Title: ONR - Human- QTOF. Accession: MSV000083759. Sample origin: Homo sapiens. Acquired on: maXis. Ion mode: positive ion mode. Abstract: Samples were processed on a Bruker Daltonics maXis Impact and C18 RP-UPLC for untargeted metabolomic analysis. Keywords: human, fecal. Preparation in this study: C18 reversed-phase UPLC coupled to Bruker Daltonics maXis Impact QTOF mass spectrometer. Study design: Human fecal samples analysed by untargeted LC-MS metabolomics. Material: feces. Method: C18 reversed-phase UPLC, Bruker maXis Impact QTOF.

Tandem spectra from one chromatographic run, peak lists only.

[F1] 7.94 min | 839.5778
839.5775 100
837.5104 5
227.1304 2
836.5062 2
836.4394 2
343.2259 1
121.1019 1
415.2387 1
539.3287 1
275.1999 1
351.2635 1
837.3702 1
637.4269 1
773.4311 1

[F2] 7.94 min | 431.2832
429.3217 100
431.2845 13
429.2530 2
311.2972 2

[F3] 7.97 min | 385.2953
385.2965 100
297.2798 15
324.3275 13
81.0702 7
337.2127 6
383.2011 6

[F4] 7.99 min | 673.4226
227.1297 100
485.3145 66
171.1030 44
671.4517 42
397.2254 40
415.2346 35
125.0963 28
671.3690 21
245.1419 20
189.1133 19
143.1067 17
228.1310 17
539.3253 14
153.0915 13
133.1027 13
670.4286 13
137.0639 11
655.4124 11
109.1010 11
465.3214 10
99.0809 9
97.1009 8
107.0883 7
379.2192 7
467.3062 7
486.3074 7
193.1213 7
656.4135 7
657.4133 7
449.2710 7
499.3312 7
401.2137 6
481.3571 6
119.0875 6
398.2272 6
279.1787 6

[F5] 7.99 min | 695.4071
695.4035 100
693.4238 26
437.2198 11
507.2985 10
692.4135 9
227.1304 8
281.1751 7
508.3048 5
211.0941 4
125.0956 3
119.0858 2
171.1049 2
261.1852 2
263.1637 2
453.2446 2
353.2373 2
126.1008 2
555.2930 2
159.1175 2
109.1008 2
177.0910 2
505.3219 2
213.1113 2
209.1235 2
333.2010 2
416.2513 2
133.0859 2

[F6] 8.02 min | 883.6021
883.6058 100
445.2347 28
881.5826 19
881.5388 14
881.4967 14
880.5121 6
463.3058 5
155.1084 5
227.1314 5
169.1212 4
397.2259 4
553.3577 4
446.2426 4
293.2146 4
283.1569 4
273.1848 3
189.1143 3
245.1344 3
399.2384 3
751.5366 3
143.1095 3

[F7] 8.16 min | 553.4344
551.3418 100
550.6328 82
551.6348 30
133.0876 17
550.3423 11
89.0612 11
209.1144 10
365.2254 9
227.1293 9
135.1169 7
153.0882 6
181.0868 5
177.1131 5
149.0610 5
97.1026 4

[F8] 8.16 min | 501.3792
501.3780 100
499.3729 7
317.2104 6
149.1331 4
293.2147 4
235.0987 3
245.1374 3
171.1041 3
444.3427 3
483.3694 3
443.3310 3
219.1437 3
129.0632 2

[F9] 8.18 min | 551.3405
551.3407 100
549.3726 55
548.3627 36
509.2802 13
510.2852 8
97.1026 6
317.2080 5
433.2611 4
548.4285 4
251.1276 4
169.1228 4
163.1129 4

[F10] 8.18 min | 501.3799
501.3785 100
499.3707 9
309.1667 6
499.3149 6
375.1761 5
233.1139 4
137.0984 4
317.2139 3
93.0683 3
249.1459 3
310.1716 3

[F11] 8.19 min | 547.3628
545.4048 100
547.3629 76
545.3512 34
509.2834 6
510.2834 4
417.2623 3
125.0964 3
375.1741 3
544.3480 3
245.1369 3
319.2304 3
193.1186 3
503.3312 2
81.0697 2
277.1869 2
227.1315 2
483.3368 2
107.0868 2
191.1063 2
376.1787 2
147.1169 2
135.1133 2
251.1957 2

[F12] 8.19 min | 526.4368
511.3455 100
469.3350 64
451.3243 64
133.0856 56
219.1423 56
89.0611 53
163.1118 50
375.1783 50
523.3562 48
211.0934 48
189.1635 47
135.1164 41
111.0813 40
523.5950 39
105.0771 37
523.3212 31
171.1022 30
187.1481 29
161.1363 29
145.1015 28
524.3931 28
401.2370 28
524.3306 27
187.1110 26
205.1260 25
203.1471 25
233.1592 25

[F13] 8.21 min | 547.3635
547.3626 100
545.4050 97
545.3513 59
509.2825 19
544.3434 10
431.2422 7
125.0958 5
319.1122 5
435.2737 5
249.1165 4
375.1731 4
277.1802 4
227.1258 4
119.0886 4
487.3024 3
81.0724 3
135.1196 3
245.1343 3
321.2010 3
376.1729 3
121.1035 3
510.2798 3
251.1285 3
433.2862 3
95.0873 3
197.0817 3
377.2366 3

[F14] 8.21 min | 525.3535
525.3524 100
522.6058 16
523.6076 14
191.1805 10
451.3280 9
523.3182 9
523.3727 9
159.1189 8
219.1445 7
187.1481 7
121.1050 7
155.1059 6
522.3371 6
469.3356 6
133.1002 6
189.1664 6
375.1788 6
187.1105 5
319.1078 5
167.1045 5
149.1316 5
452.3251 5
123.0808 4
125.0612 4
209.0821 4
431.2391 4
81.0714 4
211.1690 4
505.9865 4
127.1111 4
207.0994 4

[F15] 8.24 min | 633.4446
633.4529 100
631.4206 30
631.3919 22
317.1785 19
443.3535 10
630.2374 8
318.1747 7
630.4041 6
209.1168 4
155.1107 4
444.3610 4
273.1867 3
347.0700 3
95.0491 3
177.0910 3
221.1159 3

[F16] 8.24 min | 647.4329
647.4335 100
645.4060 49
644.4186 10
644.3377 8
531.2700 8
149.1319 6
529.3459 6
261.1445 6
644.4778 6
627.3918 5
227.1233 5
289.1409 5
491.3442 5
317.1754 5
351.2197 5
461.3167 5

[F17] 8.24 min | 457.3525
457.3538 100
455.3191 7
123.1180 6
135.1177 5
189.1645 5
149.0989 4
271.1687 4
157.0985 4
109.0659 4
269.0638 4

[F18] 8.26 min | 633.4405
631.4202 100
317.1728 46
630.2397 25
630.4151 21
427.3606 16
443.3598 10
262.1122 10
631.2478 9
318.1762 9
333.1655 9
410.1246 9
111.0809 8
305.1734 8
245.1411 8
151.1146 8
473.2936 8
519.3347 8
407.3327 8
510.2795 7
279.2288 7
340.2548 7
363.2200 7
291.1970 7
105.0674 7
444.3534 7
531.2598 6
509.2879 6

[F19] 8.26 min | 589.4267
589.4294 100
587.3856 23
587.5505 20
531.2581 15
317.1733 11
586.3763 7
251.1272 6
123.0802 5
293.2104 5
281.1439 4
279.1609 4
419.2729 4
171.1023 4
137.0587 4
375.2503 4
195.0916 4
529.3597 4
333.2074 4
541.3130 4
249.1458 4
273.1801 4
469.2798 3
417.2613 3
233.1904 3
575.3972 3

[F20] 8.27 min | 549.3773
549.3795 100
547.3657 84
509.2805 39
546.4078 31
546.3502 14
375.1745 11
510.2793 7
249.1142 3
159.1185 3
319.1144 3
251.1239 3
307.1840 3
121.1034 3
133.0866 3
431.2552 3
223.1313 3
453.2149 3
487.3055 3

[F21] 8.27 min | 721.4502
721.4537 100
719.4423 51
718.4487 21
531.2648 8
227.1279 6
249.1466 6
245.1379 5
291.1905 5
427.3221 5
317.2242 5
353.2414 5
151.1154 4
531.3502 4
383.2602 4
193.1231 4
479.3363 4
563.3562 4
533.3470 4
561.3441 4
467.2532 4
211.0946 4
323.1916 4
403.2397 4
221.1169 4
548.5388 4
645.4430 4
289.1799 4
193.0876 4
240.1732 4

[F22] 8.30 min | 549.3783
549.3779 100
547.3632 62
509.2826 27
546.4054 21
546.3452 14
375.1733 11
510.2870 6
249.1123 5
107.0873 4
487.3017 3
197.0813 3
263.0511 3
267.1187 3
545.4012 3
488.3004 3
249.1491 3
207.1037 2
122.0669 2
361.2350 2
251.1223 2
137.0978 2
546.4834 2

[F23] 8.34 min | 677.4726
677.4821 100
675.4333 40
674.4236 9
227.1294 6
195.1002 5
491.3031 5
125.0951 5
107.0859 4
200.9510 4
175.1104 4
559.3494 4
361.2027 4
427.3537 4
563.3640 4
158.9969 4
485.2791 4
155.1014 3
519.3351 3
207.0949 3
520.3342 3

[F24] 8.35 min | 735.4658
735.4661 100
733.4532 64
732.4700 26
732.4291 19
211.0970 9
323.1433 8
717.4758 8
718.4592 8
437.2091 8
577.3389 7
547.3750 7
548.3785 6
193.1233 6
205.0841 6
151.1135 6
163.1124 5
165.0883 5
227.1273 5

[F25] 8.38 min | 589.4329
589.4316 100
587.5549 17
587.3929 13
587.3505 12
586.3928 4
569.3682 3
107.0882 3
249.1031 3
317.1762 3
223.1400 3
315.1589 2
311.2956 2
586.4741 2

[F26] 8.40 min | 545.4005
545.4037 100
543.3323 12
173.1312 4
125.0973 4
401.2545 4
227.1257 4
175.1482 3
375.1713 3
487.3006 3
189.1624 3
99.0811 3
542.3331 3
95.0848 3
123.0443 3

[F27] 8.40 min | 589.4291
589.4325 100
587.5477 22
587.3905 15
586.4092 13
317.1809 9
551.3458 6
319.1890 6
125.0973 5
153.0919 5
586.4642 5
157.0899 5
349.1995 4
109.1012 4
149.1346 4
505.3286 4

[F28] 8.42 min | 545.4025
545.4076 100
543.3654 14
121.1010 6
187.1501 5
171.1020 4
189.1683 4
191.1837 4
149.1346 4
529.3455 4
542.3799 4
201.1422 3
417.2543 3
187.1290 3
245.1350 3
199.1490 3
227.1309 3
119.0896 3
311.2978 3

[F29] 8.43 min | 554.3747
554.3733 100
551.6350 31
552.6396 11
551.3876 10
551.3452 7
550.6317 5
552.3596 5
199.1346 4
283.2666 3
223.0963 3
203.1084 3

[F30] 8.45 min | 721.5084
721.5090 100
719.4453 47
718.4207 10
718.4748 9
227.1291 6
535.3669 5
531.3271 5
689.4503 4
149.0945 4
545.3645 4
237.1080 4
